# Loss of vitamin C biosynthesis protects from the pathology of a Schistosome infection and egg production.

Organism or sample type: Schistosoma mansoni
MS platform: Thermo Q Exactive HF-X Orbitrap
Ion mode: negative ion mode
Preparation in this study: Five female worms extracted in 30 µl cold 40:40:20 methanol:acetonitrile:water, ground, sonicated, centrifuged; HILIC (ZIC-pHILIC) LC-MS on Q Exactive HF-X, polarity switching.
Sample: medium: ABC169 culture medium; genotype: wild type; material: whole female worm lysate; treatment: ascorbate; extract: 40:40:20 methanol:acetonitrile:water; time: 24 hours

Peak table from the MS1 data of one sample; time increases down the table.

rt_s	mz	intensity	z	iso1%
639	156.991	1.4e6	-	-
639	154.062	1.3e6	-	-
639	210.932	1.3e5	-	-
640	194.906	9.5e5	-	-
640	311.169	2.3e5	-	-
640	114.936	1.0e5	-	-
641	166.023	2.8e6	-	-
641	96.970	1.2e6	-	-
641	165.059	3.7e5	1	11
641	358.089	1.7e5	-	-
642	179.056	1.7e6	-	-
642	156.991	1.5e6	-	-
642	165.023	2.1e5	-	-
642	312.973	1.4e5	-	-
643	216.981	2.5e5	-	-
643	121.055	9.7e4	-	-
645	88.040	2.3e6	-	-
645	296.999	3.3e5	-	-
645	165.015	2.3e5	-	-
645	122.025	2.2e5	-	-
645	214.969	1.1e5	-	-
646	164.981	2.5e5	-	-
646	479.973	1.6e5	-	-
646	485.981	1.5e5	-	-
647	166.975	1.7e6	-	-
647	463.999	4.4e5	-	-
647	325.520	1.4e5	-	-
647	501.955	1.1e5	-	-
650	94.981	2.4e6	-	-
650	191.067	5.3e5	-	-
650	282.473	1.7e5	-	-
650	240.977	1.5e5	-	-
650	373.970	1.4e5	-	-
650	504.931	1.3e5	-	-
650	520.917	1.1e5	-	-
651	251.962	4.1e5	2	25
651	564.952	3.5e5	1	33
653	482.961	2.2e6	1	10
653	191.014	6.3e5	-	-
653	191.012	2.1e5	-	-
653	526.925	1.0e5	-	-
654	402.995	5.1e5	-	-
654	281.972	5.1e5	-	-
654	504.943	2.6e5	-	-
654	142.996	1.6e5	-	-
654	374.968	1.1e5	-	-
655	372.971	1.4e6	-	-
655	217.003	4.1e5	-	-
655	371.974	3.4e5	-	-
655	192.026	1.6e5	-	-
655	306.961	1.2e5	-	-
656	293.997	1.3e6	-	-
656	85.029	7.6e5	-	-
656	295.993	2.7e5	-	-
656	174.992	2.5e5	-	-
656	217.016	1.3e5	-	-
656	211.001	1.2e5	-	-
656	563.967	1.1e5	-	-
657	273.010	5.0e5	-	-
657	308.978	1.9e5	-	-
658	191.025	9.3e5	1	16
658	191.070	8.2e5	1	8
658	481.977	8.0e5	-	-
658	281.480	3.9e5	2	28
658	147.030	3.5e5	-	-
658	213.002	2.6e5	-	-
658	155.005	1.9e5	-	-
658	191.041	1.4e5	-	-
658	295.005	1.3e5	-	-
658	103.040	1.3e5	-	-
658	90.971	9.4e4	-	-
659	87.009	1.1e6	-	-
659	290.968	4.0e5	-	-
659	168.999	3.3e5	-	-
659	165.022	2.7e5	-	-
659	310.979	1.4e5	-	-
659	310.966	1.2e5	-	-
661	191.069	1.0e6	-	-
661	402.011	1.8e5	-	-
661	255.226	1.1e5	-	-
662	101.061	2.2e6	-	-
662	154.966	5.3e5	-	-
662	503.959	1.0e5	-	-
663	179.014	1.4e6	-	-
663	131.082	9.7e5	-	-
664	88.040	2.2e6	-	-
664	255.237	2.6e5	-	-
664	191.034	1.7e5	-	-
664	158.970	1.5e5	-	-
664	191.029	1.1e5	-	-
664	191.007	1.1e5	-	-
665	179.056	1.9e6	-	-
665	190.970	8.6e5	-	-
665	165.015	1.7e5	-	-
666	114.056	1.5e6	-	-
666	123.902	2.1e5	-	-
666	744.084	2.0e5	1	26
666	258.921	1.8e5	-	-
668	241.012	3.6e5	-	-
668	213.086	1.1e5	-	-
669	371.538	3.8e5	2	26
669	115.076	2.8e5	-	-
669	255.157	1.1e5	-	-
670	179.056	1.8e6	-	-
670	129.019	1.4e6	-	-
671	116.928	2.0e6	-	-
671	101.061	2.0e6	-	-
671	442.974	1.1e5	-	-
672	360.971	1.0e6	-	-
672	99.009	1.8e5	-	-
672	190.972	1.2e5	-	-
672	255.310	9.7e4	-	-
673	173.009	2.8e6	-	-
673	376.945	4.3e5	-	-
673	162.893	4.0e5	-	-
673	236.871	2.9e5	-	-
673	165.060	2.7e5	-	-
673	156.895	2.1e5	-	-
673	161.894	1.6e5	-	-
673	119.060	1.4e5	-	-
673	318.848	1.3e5	-	-
673	411.888	1.2e5	-	-
673	204.939	1.0e5	-	-
673	458.948	9.5e4	-	-
673	157.006	9.4e4	-	-
674	240.871	8.5e5	-	-
674	238.870	6.1e5	-	-
674	237.871	5.9e5	-	-
674	234.872	4.9e5	-	-
674	239.872	3.3e5	-	-
674	160.893	2.7e5	-	-
674	159.894	2.2e5	-	-
674	202.943	2.1e5	-	-
674	255.230	2.1e5	-	-
674	158.893	1.8e5	-	-
674	164.895	1.5e5	-	-
674	229.954	1.4e5	-	-
674	414.887	1.4e5	-	-
674	225.419	1.2e5	-	-
674	283.261	1.2e5	-	-
674	398.956	1.1e5	-	-
674	408.889	1.0e5	-	-
676	242.873	3.1e5	-	-
677	165.058	3.1e5	-	-
677	164.979	3.1e5	-	-
677	175.025	1.9e5	-	-
681	94.981	2.5e6	-	-
681	179.056	2.0e6	-	-
681	164.980	4.0e5	-	-
681	369.000	2.8e5	-	-
681	165.015	2.5e5	-	-
681	119.011	1.2e5	-	-
683	485.199	1.2e6	1	23
684	101.061	2.0e6	-	-
684	191.023	2.2e5	-	-
684	376.100	9.4e4	-	-
687	85.029	1.6e5	-	-
688	166.023	2.9e6	-	-
688	165.015	2.5e5	-	-
688	194.854	1.1e5	-	-
690	165.058	3.3e5	-	-
691	301.483	1.1e6	-	-
691	442.017	9.0e5	-	-
691	603.974	5.0e5	1	31
691	543.953	4.2e5	1	27
691	543.965	3.8e5	-	-
691	271.974	1.7e5	2	23
691	559.940	1.6e5	-	-
691	581.922	1.2e5	-	-
691	255.308	1.2e5	-	-
691	316.890	1.1e5	-	-
691	255.225	9.9e4	-	-
692	302.482	1.6e5	-	-
692	663.912	1.0e5	-	-
693	271.473	1.1e6	1	4
693	463.986	9.5e4	-	-
694	101.061	1.9e6	-	-
694	88.040	1.9e6	-	-
694	565.935	1.6e5	-	-
694	119.011	1.5e5	-	-
694	132.982	1.3e5	-	-
694	565.948	1.2e5	-	-
694	625.956	1.0e5	-	-
695	301.985	3.1e5	-	-
695	164.980	3.0e5	-	-
695	165.015	2.1e5	-	-
695	272.472	1.8e5	-	-
695	443.021	1.2e5	-	-
696	323.146	2.4e5	-	-
696	225.419	1.2e5	-	-
698	94.981	2.2e6	-	-
698	179.056	1.9e6	-	-
698	216.854	1.9e5	-	-
699	462.067	3.1e5	-	-
699	270.889	1.5e5	-	-
700	230.530	3.4e5	2	22
700	350.861	1.8e5	-	-
700	194.956	1.6e5	-	-
701	101.061	1.9e6	-	-
701	165.022	3.6e5	-	-
